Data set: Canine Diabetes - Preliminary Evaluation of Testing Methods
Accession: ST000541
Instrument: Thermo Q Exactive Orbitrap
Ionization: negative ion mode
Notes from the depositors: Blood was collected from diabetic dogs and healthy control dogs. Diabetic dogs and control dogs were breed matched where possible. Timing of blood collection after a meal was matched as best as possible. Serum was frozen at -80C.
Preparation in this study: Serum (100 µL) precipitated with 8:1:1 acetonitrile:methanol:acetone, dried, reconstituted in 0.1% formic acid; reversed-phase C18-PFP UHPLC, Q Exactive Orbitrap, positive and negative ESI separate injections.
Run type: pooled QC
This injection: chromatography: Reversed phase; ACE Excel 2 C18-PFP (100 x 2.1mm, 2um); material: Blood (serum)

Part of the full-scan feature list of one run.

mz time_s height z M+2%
136.0282 118 2.1e5 - -
265.0440 118 1.2e5 1 -
283.0247 118 1.1e5 1 -
197.0565 118 1.1e5 - -
137.0468 118 2.4e5 - -
289.1054 118 1.3e5 - -
203.0185 119 3.1e5 1 -
271.0316 119 1.9e5 - -
100.9878 119 1.6e5 - -
171.0078 119 2.6e5 1 33
147.0299 119 1.4e5 - -
92.0250 119 9.4e4 - -
278.9393 119 9.3e4 - -
89.0096 119 2.2e5 - -
271.0066 119 9.3e4 - -
161.0091 121 7.0e5 1 -
115.0036 122 1.4e5 - -
190.9284 122 2.4e5 - -
129.0194 123 2.3e5 1 -
89.0096 123 2.3e5 - -
229.0691 125 1.4e5 1 -
276.9875 125 1.3e5 - -
160.9986 125 1.2e5 - -
232.9977 126 4.2e5 1 -
147.0298 126 3.2e5 - -
215.0172 126 2.4e5 - -
202.9639 126 1.1e5 - -
221.0665 127 1.0e5 - -
183.9998 128 4.6e5 1 2
242.9433 129 1.1e5 - -
164.9271 130 1.7e5 - -
188.0563 131 2.8e5 1 -
276.0172 131 1.7e5 1 -
147.0662 131 2.0e5 1 -
174.0770 131 1.3e5 - -
100.9879 131 1.3e5 - -
160.8420 131 4.2e5 - -
133.0506 131 3.7e5 - -
131.0542 131 1.9e5 - -
132.9950 131 1.2e5 - -
145.0367 132 2.1e5 - -
260.0450 132 1.8e5 - -
88.0400 132 1.4e5 - -
72.9925 132 3.9e5 - -
198.0383 132 1.2e5 - -
222.9912 132 1.2e5 - -
88.9653 132 2.5e5 - -
164.8360 133 1.3e5 - -
152.0466 133 1.1e5 - -
162.8390 134 3.6e5 - -
88.9666 134 1.7e5 - -
185.0066 135 3.2e5 1 -
188.0022 136 2.6e5 - -
174.9776 136 1.2e5 - -
228.9963 136 3.6e5 1 -
99.0085 136 1.9e5 - -
139.0011 136 1.1e5 - -
121.0328 136 6.3e5 - -
73.0289 136 4.6e5 1 -
322.8977 136 1.6e5 1 -
257.0278 136 1.4e5 - -
243.0483 137 1.9e5 - -
298.9166 138 1.6e5 - -
92.0066 138 2.2e5 - -
232.9977 138 4.2e5 1 -
291.0398 138 1.7e5 - -
147.0298 138 6.7e5 1 -
101.0242 138 3.2e5 - -
215.0173 139 5.8e5 - -
276.9875 139 2.0e5 - -
215.0732 139 1.9e5 1 -
143.0324 139 1.6e5 - -
320.9773 139 1.1e5 - -
229.0691 139 5.0e5 1 -
160.9985 139 2.5e5 - -
202.9639 139 1.1e5 - -
89.0098 139 2.3e5 - -
232.9026 140 2.2e5 - -
146.9386 143 1.6e5 - -
219.0134 145 1.2e5 - -
152.0294 146 2.0e5 1 -
241.0214 147 3.1e5 - -
197.0679 147 2.5e5 - -
260.0450 148 1.9e5 1 -
132.9950 148 2.1e5 - -
178.9836 148 3.6e5 - -
148.9546 148 1.9e5 - -
174.0771 148 2.3e5 1 -
130.0873 149 4.2e5 1 -
160.8420 149 4.1e5 - -
162.8391 149 4.0e5 - -
210.9722 149 9.7e4 - -
276.0173 149 2.0e5 1 -
164.8360 149 1.3e5 - -
100.9879 149 1.5e5 - -
92.0066 150 2.1e5 - -
129.0558 150 1.2e5 - -
117.0192 151 2.0e5 - -
92.0066 153 2.0e5 - -
129.0195 154 1.2e5 - -
171.0411 154 1.4e5 - -
188.0022 155 3.2e5 - -
173.0090 155 3.2e5 - -
155.0826 156 3.5e5 - -
128.0717 157 2.9e5 1 -
92.0066 158 2.0e5 - -
89.0096 159 2.3e5 - -
92.0066 161 1.9e5 - -
92.0066 161 2.0e5 - -
147.0663 162 1.2e5 - -
100.9879 164 1.2e5 - -
240.9277 165 1.1e5 - -
188.9128 166 2.1e5 - -
111.0197 166 1.1e5 - -
100.9879 167 1.3e5 - -
357.0550 167 1.1e5 1 19
279.0387 167 7.7e5 1 32
311.0495 167 1.0e5 - -
218.9457 167 4.7e5 - -
298.9166 167 1.7e5 1 -
88.9651 168 2.5e5 - -
92.0066 169 1.8e5 - -
167.0461 169 5.7e5 1 -
225.0627 169 9.2e4 1 -
92.0066 172 1.9e5 - -
137.0356 172 1.7e5 - -
160.0437 173 3.2e5 - -
146.9385 174 1.8e5 - -
92.0066 175 2.0e5 - -
88.9656 176 2.4e5 - -
89.0096 176 2.4e5 - -
100.9879 177 1.2e5 - -
92.0066 177 2.0e5 - -
92.0066 181 1.7e5 - -
92.0066 182 1.9e5 - -
88.8988 182 9.6e4 - -
89.0750 182 1.2e5 - -
88.9654 183 2.4e5 - -
161.0455 185 3.6e5 1 -
92.0066 185 2.0e5 - -
147.0663 185 1.1e5 1 -
151.0260 185 5.4e5 - -
115.0400 185 2.4e5 - -
241.0213 186 1.1e5 - -
92.0066 187 2.0e5 - -
172.0614 188 1.2e5 - -
198.0353 189 2.0e5 1 -
287.0267 190 6.6e5 - -
309.0087 190 2.3e5 - -
92.0066 190 2.0e5 - -
166.0131 190 1.1e5 - -
265.0187 190 9.8e4 - -
89.0098 195 2.4e5 - -
92.0066 196 2.0e5 - -
92.0066 199 2.1e5 - -
72.9925 200 3.3e5 - -
89.0751 200 9.6e4 - -
210.9721 200 1.8e5 - -
201.9686 200 1.6e5 - -
133.0142 201 5.8e5 - -
132.9950 201 3.8e5 - -
242.0669 201 3.8e5 1 -
186.0865 201 2.2e5 - -
196.0615 201 1.0e5 1 -
445.0928 201 9.8e4 1 -
131.9986 201 9.8e4 - -
383.1222 201 7.2e5 1 3
248.0538 201 7.1e5 - -
310.0244 201 2.5e5 1 -
224.0563 201 1.0e5 1 -
316.0414 201 9.5e4 1 -
238.0251 201 1.4e5 1 36
100.9878 202 2.5e5 - -
88.9653 202 2.5e5 - -
354.0141 202 1.4e5 - -
92.0066 203 2.1e5 - -
84.9903 203 1.8e5 - -
121.0295 203 1.8e5 - -
216.9299 204 1.2e5 - -
312.9424 205 2.6e5 - -
144.0666 205 1.3e5 - -
92.0066 208 2.0e5 - -
89.0749 210 1.0e5 - -
100.9879 211 1.2e5 - -
92.0066 211 1.9e5 - -
100.9879 211 1.2e5 - -
92.0066 213 2.0e5 - -
92.0066 215 1.9e5 - -
197.0678 215 1.2e5 - -
129.0194 217 2.9e5 1 -
175.0612 217 9.4e4 - -
191.0561 217 3.1e5 1 -
92.0066 217 2.1e5 - -
262.9355 218 3.9e5 - -
115.0400 218 4.1e5 1 -
145.0506 219 3.9e5 1 -
89.0097 219 2.4e5 - -
92.0066 220 2.2e5 - -
100.9879 221 1.3e5 - -
172.9404 227 2.3e5 1 -
